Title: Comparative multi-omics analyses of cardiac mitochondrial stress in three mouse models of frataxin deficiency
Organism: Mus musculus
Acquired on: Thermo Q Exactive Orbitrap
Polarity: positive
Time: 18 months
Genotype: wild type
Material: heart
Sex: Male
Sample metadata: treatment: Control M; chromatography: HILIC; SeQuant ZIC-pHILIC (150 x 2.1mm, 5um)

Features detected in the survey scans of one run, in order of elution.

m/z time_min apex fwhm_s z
154.134 10.74 3.3e5 11 -
146.165 10.74 2.9e5 16 -
204.123 10.74 2.5e5 30 -
267.076 10.74 1.5e5 6 -
544.103 10.74 1.4e5 6 -
358.197 10.74 1.1e5 11 -
140.034 10.74 9.5e4 26 -
574.095 10.74 9.0e4 10 -
227.223 10.74 9.0e4 24 -
120.056 10.74 8.2e4 53 -
177.066 10.74 7.6e4 23 -
252.144 10.74 7.3e4 26 -
144.983 10.74 6.7e4 10 -
108.081 10.74 6.4e4 8 -
100.039 10.74 5.7e4 28 -
176.071 10.74 5.3e4 11 -
201.054 10.76 1.5e5 9 -
195.031 10.76 1.4e5 29 -
225.072 10.76 1.2e5 24 -
215.223 10.76 1.1e5 31 -
258.075 10.76 1.1e5 11 -
435.053 10.76 1.0e5 10 -
262.129 10.76 8.3e4 14 -
419.088 10.76 7.9e4 4 -
245.107 10.76 7.3e4 22 -
164.143 10.76 7.0e4 23 -
183.087 10.76 6.0e4 10 -
141.102 10.76 5.5e4 17 -
179.082 10.76 5.1e4 10 -
633.119 10.76 4.5e4 7 -
345.139 10.76 2.6e4 7 -
914.146 10.78 2.7e5 9 1
291.119 10.78 2.4e5 13 -
229.155 10.78 2.2e5 42 -
382.172 10.78 1.9e5 12 1
73.788 10.78 1.8e5 5 -
104.107 10.78 1.7e5 91 -
138.066 10.78 1.6e5 399 -
358.164 10.78 1.4e5 16 -
182.032 10.78 1.3e5 33 -
273.108 10.78 1.2e5 12 -
367.121 10.78 9.3e4 10 -
208.075 10.78 8.9e4 24 -
759.222 10.78 8.4e4 23 -
73.900 10.78 7.9e4 13 -
182.081 10.78 7.3e4 28 -
185.021 10.78 6.4e4 10 -
169.986 10.78 5.8e4 5 -
156.066 10.78 4.4e4 17 -
169.076 10.78 3.9e4 13 -
170.058 10.80 1.7e5 16 -
132.082 10.80 1.5e5 15 -
387.198 10.80 1.3e5 10 -
186.088 10.80 1.1e5 23 -
131.163 10.80 8.8e4 28 -
80.049 10.80 8.5e4 47 -
106.086 10.80 8.2e4 10 -
291.155 10.80 7.9e4 9 -
131.118 10.80 7.3e4 23 -
343.165 10.80 7.1e4 17 -
184.097 10.80 7.1e4 22 -
420.332 10.80 6.7e4 32 -
304.150 10.80 6.4e4 10 -
115.050 10.80 6.1e4 22 -
333.177 10.80 6.1e4 15 -
201.123 10.80 6.0e4 408 -
187.071 10.80 5.9e4 7 -
153.077 10.80 5.4e4 18 -
178.123 10.80 5.4e4 13 -
111.092 10.80 5.0e4 7 -
128.082 10.80 4.1e4 10 -
811.112 10.82 1.7e5 12 1
247.129 10.82 1.6e5 12 -
288.119 10.82 1.4e5 16 -
132.072 10.82 1.2e5 21 -
132.072 10.82 1.1e5 7 -
936.126 10.82 7.8e4 5 -
333.086 10.82 6.1e4 17 -
113.034 10.82 3.4e4 12 -
349.117 10.84 2.7e5 21 1
116.034 10.84 2.7e5 13 -
304.096 10.84 1.7e5 11 -
157.061 10.84 1.1e5 13 -
134.058 10.84 6.2e4 13 -
854.158 10.84 4.8e4 10 -
74.024 10.84 4.7e4 12 -
294.130 10.84 4.3e4 12 -
87.055 10.86 3.4e5 13 -
161.128 10.86 3.3e5 16 -
73.788 10.86 3.3e5 5 -
542.069 10.86 2.9e5 12 -
233.113 10.86 2.6e5 10 -
266.123 10.86 2.3e5 16 -
170.092 10.86 1.9e5 24 -
298.087 10.86 1.1e5 10 -
428.037 10.86 1.1e5 11 -
724.083 10.86 5.5e4 6 -
183.062 10.86 5.4e4 110 -
524.058 10.86 5.4e4 9 -
373.322 10.86 4.8e4 30 -
